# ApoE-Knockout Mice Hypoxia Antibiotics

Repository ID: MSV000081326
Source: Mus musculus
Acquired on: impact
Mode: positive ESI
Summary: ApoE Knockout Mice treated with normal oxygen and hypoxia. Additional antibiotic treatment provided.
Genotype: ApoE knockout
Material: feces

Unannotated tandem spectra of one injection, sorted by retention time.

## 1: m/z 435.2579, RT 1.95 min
main peaks [above 20% of base peak]: 204.1022, 147.0444, 292.2014, 119.0487, 275.1760
other peaks [below 20%]: 221.1293, 146.1636, 120.0807, 255.1123, 106.0632

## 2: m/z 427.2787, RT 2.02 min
main peaks [above 20% of base peak]: 203.0815, 157.0770, 185.1637, 186.1266, 234.1534
other peaks [below 20%]: 329.1058, 380.2074, 149.0973, 129.1025, 283.0990

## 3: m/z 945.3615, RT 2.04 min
main peaks [above 20% of base peak]: 160.0437, 350.1170
other peaks [below 20%]: 462.2666, 191.0819, 351.1189, 480.2768, 161.0463, 498.2864, 463.2691, 162.0401

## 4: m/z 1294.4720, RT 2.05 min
main peaks [above 20% of base peak]: 350.1157, 160.0437, 462.2687, 480.2759, 498.2870, 351.1197
other peaks [below 20%]: 463.2678, 481.2774, 499.2880, 516.3008

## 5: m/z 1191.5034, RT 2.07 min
main peaks [above 20% of base peak]: 462.2673, 480.2768, 498.2874, 463.2695, 481.2798
other peaks [below 20%]: 499.2896, 516.2985, 1031.5891, 1013.5786, 337.2528

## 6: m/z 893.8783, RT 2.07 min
main peaks [above 20% of base peak]: 462.2666, 480.2763, 463.2692, 498.2858
other peaks [below 20%]: 337.2524, 481.2783, 464.2683, 338.2549, 499.2897, 301.1170

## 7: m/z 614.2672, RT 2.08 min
main peaks [above 20% of base peak]: 462.2661, 337.2519, 463.2689
other peaks [below 20%]: 480.2763, 319.2412, 338.2547, 126.0223, 464.2674, 208.0641, 227.1430

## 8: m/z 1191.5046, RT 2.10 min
main peaks [above 20% of base peak]: 462.2658, 480.2764, 498.2893, 463.2691, 481.2793, 337.2516
other peaks [below 20%]: 499.2885, 512.2560, 516.2903, 482.2442

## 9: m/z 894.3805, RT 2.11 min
main peaks [above 20% of base peak]: 480.2766, 243.0869, 462.2654, 476.2479, 299.1422, 481.2771, 126.0225, 494.2571
other peaks [below 20%]: 337.2513, 376.2255

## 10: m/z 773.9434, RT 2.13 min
main peaks [above 20% of base peak]: 480.2769, 462.2664, 126.0222, 481.2802, 337.2523
other peaks [below 20%]: 355.2625, 463.2693, 498.2873, 482.2782, 319.2417

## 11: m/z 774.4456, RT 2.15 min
main peaks [above 20% of base peak]: 480.2761, 462.2663, 126.0221, 481.2791, 337.2518, 355.2628
other peaks [below 20%]: 463.2700, 498.2852, 482.2781, 319.2410

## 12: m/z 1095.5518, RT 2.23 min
main peaks [above 20% of base peak]: 462.2661, 480.2773, 498.2863, 463.2709
other peaks [below 20%]: 481.2786, 464.2772, 337.2518, 516.2989, 499.2884, 482.2805

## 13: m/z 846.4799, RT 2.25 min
main peaks [above 20% of base peak]: 462.2655, 480.2751, 337.2528, 463.2702
other peaks [below 20%]: 267.1740, 498.2870, 464.2701, 319.2445, 338.2562, 331.1887

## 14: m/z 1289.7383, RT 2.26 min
main peaks [above 20% of base peak]: 480.2782, 462.2668, 498.2888, 1031.5914, 516.2988, 463.2690, 481.2810, 1032.5933, 499.2890, 337.2512

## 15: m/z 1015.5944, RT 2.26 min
main peaks [above 20% of base peak]: 462.2666, 480.2766, 463.2689, 498.2874, 337.2508, 464.2679
other peaks [below 20%]: 481.2808, 499.2896, 338.2581, 516.3013

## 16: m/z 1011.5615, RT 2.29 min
main peaks [above 20% of base peak]: 462.2685, 480.2792, 463.2713
other peaks [below 20%]: 498.2877, 337.2513, 481.2757, 478.2597, 464.2756, 496.2580, 126.0212

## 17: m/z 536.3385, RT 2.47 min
main peaks [above 20% of base peak]: 436.3206, 437.3234
other peaks [below 20%]: 454.3290, 159.1150, 173.0945, 267.1714, 108.0484, 249.1623, 472.3350, 333.2055

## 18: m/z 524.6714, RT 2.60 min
main peaks [above 20% of base peak]: 160.0435, 106.0645, 333.0903, 201.0666, 114.0374, 259.0723
other peaks [below 20%]: 191.0812, 213.0682, 146.0599, 217.0636

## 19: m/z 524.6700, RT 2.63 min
main peaks [above 20% of base peak]: 160.0427, 106.0647, 333.0900, 114.0377, 259.0705, 201.0668
other peaks [below 20%]: 173.0723, 213.0681, 191.0818, 161.0467

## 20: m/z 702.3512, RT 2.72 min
main peaks [above 20% of base peak]: 165.0916, 374.2352, 333.2023, 371.2439
other peaks [below 20%]: 184.0704, 126.0224, 360.2221, 199.0221, 702.3508, 601.3608

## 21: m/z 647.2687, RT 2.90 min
main peaks [above 20% of base peak]: 299.1389, 647.2692, 300.1422
other peaks [below 20%]: 327.1343, 441.1666, 443.1803, 255.1126, 301.1192, 190.0869, 286.1325

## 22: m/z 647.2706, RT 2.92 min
main peaks [above 20% of base peak]: 299.1393, 647.2709
other peaks [below 20%]: 300.1439, 327.1335, 205.0993, 271.1053, 255.1103, 441.1657, 302.1230, 301.1208

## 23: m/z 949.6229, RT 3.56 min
main peaks [above 20% of base peak]: 496.3385, 184.0739, 497.3411
other peaks [below 20%]: 104.1070, 478.3304, 498.3429, 185.0767

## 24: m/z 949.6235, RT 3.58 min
main peaks [above 20% of base peak]: 496.3402, 184.0739, 497.3431, 104.1063
other peaks [below 20%]: 478.3268, 498.3432, 518.3170, 519.3225, 459.2472

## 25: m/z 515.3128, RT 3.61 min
main peaks [above 20% of base peak]: 459.2478, 104.1066, 313.2737, 146.9826
other peaks [below 20%]: 460.2516, 478.3275, 184.0748, 314.2778, 216.9793, 86.0961

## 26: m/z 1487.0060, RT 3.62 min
main peaks [above 20% of base peak]: 496.3404, 991.6719, 992.6753, 497.3431
other peaks [below 20%]: 184.0741, 993.6779, 104.1066, 498.3456, 599.4386, 478.3301

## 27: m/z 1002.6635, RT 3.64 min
main peaks [above 20% of base peak]: 496.3388, 518.3207, 104.1071, 184.0746, 497.3422, 459.2479, 519.3226
other peaks [below 20%]: 991.6733, 992.6754, 460.2510

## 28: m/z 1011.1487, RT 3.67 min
main peaks [above 20% of base peak]: 518.3203, 459.2477, 104.1067, 184.0750
other peaks [below 20%]: 496.3370, 460.2481, 519.3226, 522.3665, 497.3387, 485.2667

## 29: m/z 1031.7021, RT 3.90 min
main peaks [above 20% of base peak]: 510.3538, 522.3538, 184.0737, 511.3575, 104.1072, 544.3342, 523.3574
other peaks [below 20%]: 485.2682, 1031.6954, 185.0796

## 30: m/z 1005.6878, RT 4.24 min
main peaks [above 20% of base peak]: 184.0742, 524.3709
other peaks [below 20%]: 525.3740, 526.2876, 341.3027, 185.0754, 482.3214, 526.3766, 104.1072, 546.3523

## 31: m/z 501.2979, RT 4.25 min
main peaks [above 20% of base peak]: 461.2639, 341.3041, 443.2490, 195.0050
other peaks [below 20%]: 120.9664, 477.2337, 495.2378, 462.2662, 290.9323, 164.0112

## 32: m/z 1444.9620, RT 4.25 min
main peaks [above 20% of base peak]: 482.3236, 341.3044, 483.3253
other peaks [below 20%]: 464.3120, 484.3249, 342.3075, 504.3035, 465.3175, 422.2752, 216.0645

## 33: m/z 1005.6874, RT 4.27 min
main peaks [above 20% of base peak]: 524.3691, 184.0737, 525.3726, 104.1071
other peaks [below 20%]: 526.2875, 506.3636, 526.3776, 546.3513, 547.3535, 185.0782

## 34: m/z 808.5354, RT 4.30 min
main peaks [above 20% of base peak]: 487.2797, 546.3514, 104.1064, 488.2823, 547.3582
other peaks [below 20%]: 146.9812, 184.0736, 86.0952, 164.9916, 524.3581

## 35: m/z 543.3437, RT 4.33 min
main peaks [above 20% of base peak]: 487.2790, 104.1066, 341.3046, 146.9819
other peaks [below 20%]: 488.2816, 506.3607, 342.3058, 86.0963, 443.2530, 184.0741

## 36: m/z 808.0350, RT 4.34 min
main peaks [above 20% of base peak]: 487.2785, 104.1066, 546.3511, 488.2817, 547.3579, 184.0722
other peaks [below 20%]: 805.5231, 806.0240, 543.8488, 548.3516

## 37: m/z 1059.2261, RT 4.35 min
main peaks [above 20% of base peak]: 524.3699, 546.3519, 104.1066, 184.0738, 487.2784, 525.3727, 547.3548
other peaks [below 20%]: 1047.7297, 1048.7355, 488.2822

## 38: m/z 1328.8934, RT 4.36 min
main peaks [above 20% of base peak]: 546.3521, 104.1062, 1069.7151, 487.2773
other peaks [below 20%]: 547.3557, 1070.7223, 1071.7201, 538.3876, 1067.2111, 488.2827

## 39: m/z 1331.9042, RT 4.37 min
main peaks [above 20% of base peak]: 546.3512, 547.3552, 104.1064, 487.2795, 1069.7195
other peaks [below 20%]: 1070.7178, 1071.7256, 524.3723, 488.2855, 548.3555

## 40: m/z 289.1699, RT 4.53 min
main peaks [above 20% of base peak]: 198.1162, 197.1081
other peaks [below 20%]: 183.1032, 199.1207, 289.1670, 182.0951, 180.0804, 106.0638, 181.0846, 93.0590

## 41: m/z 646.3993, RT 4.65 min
main peaks [above 20% of base peak]: 469.3651, 470.3681
other peaks [below 20%]: 199.0231, 471.3703, 646.3994, 165.0895, 627.3860, 469.2636

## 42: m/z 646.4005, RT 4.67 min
main peaks [above 20% of base peak]: 469.3648, 470.3689
other peaks [below 20%]: 199.0225, 646.4022, 471.3681, 184.0712, 627.3754, 628.3909, 468.3639, 165.0959

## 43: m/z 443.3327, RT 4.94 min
main peaks [above 20% of base peak]: 443.3333
other peaks [below 20%]: 165.0874, 262.1360, 85.0298, 124.1056, 413.2387, 441.2394, 204.0633, 277.1636, 122.0752

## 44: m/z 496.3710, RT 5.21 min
main peaks [above 20% of base peak]: 184.0737
other peaks [below 20%]: 125.0014, 98.9860, 226.2257, 193.1558, 86.0830, 166.0534, 227.1192, 183.8146, 203.1821

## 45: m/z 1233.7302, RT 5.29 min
main peaks [above 20% of base peak]: 366.1391, 204.0877, 186.0762
other peaks [below 20%]: 367.1438, 184.0735, 205.0897, 545.4968, 144.0579, 138.0539, 544.4996

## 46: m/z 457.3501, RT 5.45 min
main peaks [above 20% of base peak]: 457.3491
other peaks [below 20%]: 144.0994, 173.1343, 127.0401, 109.1031, 120.0878, 188.0654, 213.1602, 227.1395

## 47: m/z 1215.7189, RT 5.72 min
main peaks [above 20% of base peak]: 366.1389, 204.0879, 186.0788, 367.1401
other peaks [below 20%]: 205.0901, 187.0809, 184.0741, 126.0546, 138.0557, 168.0685

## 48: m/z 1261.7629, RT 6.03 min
main peaks [above 20% of base peak]: 366.1394, 204.0872, 186.0769
other peaks [below 20%]: 367.1435, 572.5231, 144.0671, 138.0573, 205.0907, 126.0552, 168.0656

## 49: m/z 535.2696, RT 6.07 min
main peaks [above 20% of base peak]: 535.2707
other peaks [below 20%]: 507.2774, 282.2898, 299.0601, 462.2336, 506.2237, 477.2577, 121.0961, 275.2809, 165.0916

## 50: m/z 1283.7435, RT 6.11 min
main peaks [above 20% of base peak]: 1283.7488, 366.1379
other peaks [below 20%]: 204.0868, 367.1451, 186.0773, 144.0653, 573.5208, 205.0883, 126.0545, 232.1465

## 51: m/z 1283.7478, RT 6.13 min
main peaks [above 20% of base peak]: 1283.7449, 366.1370
other peaks [below 20%]: 186.0772, 204.0862, 367.1432, 144.0645, 572.5085, 168.0647, 184.0748, 189.1089

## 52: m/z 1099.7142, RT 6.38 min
main peaks [above 20% of base peak]: 204.0875, 572.5256, 186.0757, 554.5132, 366.1369
other peaks [below 20%]: 138.0555, 168.0642, 573.5280, 144.0658, 282.2797

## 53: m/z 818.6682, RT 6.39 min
main peaks [above 20% of base peak]: 184.0729
other peaks [below 20%]: 638.6031, 656.6182, 300.2890, 264.2698, 265.2621, 146.9826, 283.2860, 656.5712, 282.2773

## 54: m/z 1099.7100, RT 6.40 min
main peaks [above 20% of base peak]: 204.0875, 186.0769, 572.5248
other peaks [below 20%]: 366.1403, 554.5135, 144.0642, 573.5350, 555.5131, 205.0903, 282.2778

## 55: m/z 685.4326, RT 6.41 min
main peaks [above 20% of base peak]: 685.4339, 184.0725
other peaks [below 20%]: 300.2870, 496.2726, 138.0612, 394.7090, 604.1740, 665.4839, 680.5688, 596.3726

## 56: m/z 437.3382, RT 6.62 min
main peaks [above 20% of base peak]: 437.3379
other peaks [below 20%]: 435.3242, 256.1511, 190.1645, 218.1649, 133.1037, 153.0529

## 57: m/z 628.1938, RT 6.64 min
main peaks [above 20% of base peak]: 355.0699, 223.0642, 299.0626, 285.0101, 225.0441, 359.0269, 356.0709, 303.0192, 357.0662, 300.0623

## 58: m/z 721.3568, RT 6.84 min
main peaks [above 20% of base peak]: 184.0751, 721.3495
other peaks [below 20%]: 175.1316, 114.1403, 577.0837, 115.0762, 327.2298, 719.4374, 119.0820, 342.3078

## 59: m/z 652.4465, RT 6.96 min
main peaks [above 20% of base peak]: 218.1552, 435.3007, 436.3042
other peaks [below 20%]: 219.1581, 164.9187, 264.8464, 178.1254, 190.1259, 437.3062, 608.4216

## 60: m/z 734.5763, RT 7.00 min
main peaks [above 20% of base peak]: 554.5138, 282.2791, 184.0743, 300.2903, 555.5157, 264.2683
other peaks [below 20%]: 536.5046, 572.5266, 556.5166, 265.2507

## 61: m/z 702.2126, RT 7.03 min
main peaks [above 20% of base peak]: 355.0695, 184.0742, 299.0625, 359.0301, 356.0697, 225.0407, 357.0660, 223.0644, 285.0115, 303.0229

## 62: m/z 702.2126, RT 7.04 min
main peaks [above 20% of base peak]: 355.0690, 359.0297, 299.0615, 223.0648, 285.0097, 356.0699, 225.0437, 300.0636, 357.0663
other peaks [below 20%]: 429.0879

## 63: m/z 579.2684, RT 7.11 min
main peaks [above 20% of base peak]: 164.9215, 142.9414
other peaks [below 20%]: 164.8945, 166.9181, 260.9768, 264.2684, 577.4838, 233.1519, 110.9691, 165.1682

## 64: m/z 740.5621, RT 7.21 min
main peaks [above 20% of base peak]: 740.5633, 164.9208
other peaks [below 20%]: 175.1353, 117.0930, 375.2369, 645.9082, 314.2663, 621.4139, 89.0666, 588.3365

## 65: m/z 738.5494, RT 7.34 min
main peaks [above 20% of base peak]: 738.5457
other peaks [below 20%]: 164.9255, 735.7335, 107.0871, 443.2889, 502.3084, 358.2069, 322.3165, 736.5656, 525.3691

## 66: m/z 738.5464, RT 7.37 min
main peaks [above 20% of base peak]: 738.5467
other peaks [below 20%]: 339.2176, 409.2651, 549.3300, 735.5311, 115.0733, 678.4399, 735.9712, 320.2606, 600.4932

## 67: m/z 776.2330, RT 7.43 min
main peaks [above 20% of base peak]: 355.0709, 223.0652, 299.0626, 285.0113, 356.0720, 371.1042, 359.0291, 357.0689, 303.0221, 225.0439

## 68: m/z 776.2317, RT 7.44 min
main peaks [above 20% of base peak]: 355.0714, 299.0625, 223.0636, 359.0291, 356.0708, 225.0456, 371.1002, 429.0883, 285.0112, 167.0553

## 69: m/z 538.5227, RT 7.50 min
main peaks [above 20% of base peak]: 264.2690, 282.2802, 265.2726, 283.2829
other peaks [below 20%]: 299.3060, 281.2948, 252.2678, 236.2344, 237.2412, 253.2671

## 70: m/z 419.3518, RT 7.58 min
main peaks [above 20% of base peak]: 153.0551, 154.0600
other peaks [below 20%]: 125.0606, 155.0599, 111.0473, 158.9750, 117.0175, 201.1720, 311.2691, 377.3110

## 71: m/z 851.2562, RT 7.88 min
main peaks [above 20% of base peak]: 355.0713, 356.0706, 299.0614, 223.0645, 359.0289, 371.0998, 372.1017, 429.0875, 373.0805, 357.0648

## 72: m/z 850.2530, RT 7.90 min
main peaks [above 20% of base peak]: 355.0688, 299.0623, 359.0314, 223.0640, 371.0984, 356.0695, 373.0804, 429.0895, 225.0449, 357.0709

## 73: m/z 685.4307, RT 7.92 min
main peaks [above 20% of base peak]: 685.4315
other peaks [below 20%]: 553.3325, 97.0624, 279.1570, 683.5273, 316.2745, 682.9547, 251.2601, 360.2072, 673.9347

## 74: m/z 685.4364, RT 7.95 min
main peaks [above 20% of base peak]: 685.4389
other peaks [below 20%]: 300.2947, 342.8582, 496.2642, 664.6636, 552.3434, 109.0932, 279.1397, 371.2356, 254.2202

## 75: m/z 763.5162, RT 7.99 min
main peaks [above 20% of base peak]: 184.0737, 101.0692
other peaks [below 20%]: 185.0783, 761.5900, 216.9299, 589.4845, 158.9637, 100.1113, 104.1095, 105.0689

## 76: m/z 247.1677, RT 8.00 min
main peaks [above 20% of base peak]: 124.0874, 148.0880
other peaks [below 20%]: 107.0610, 165.1160, 125.0906, 149.0905, 124.0642, 83.0591, 189.1126, 84.0590
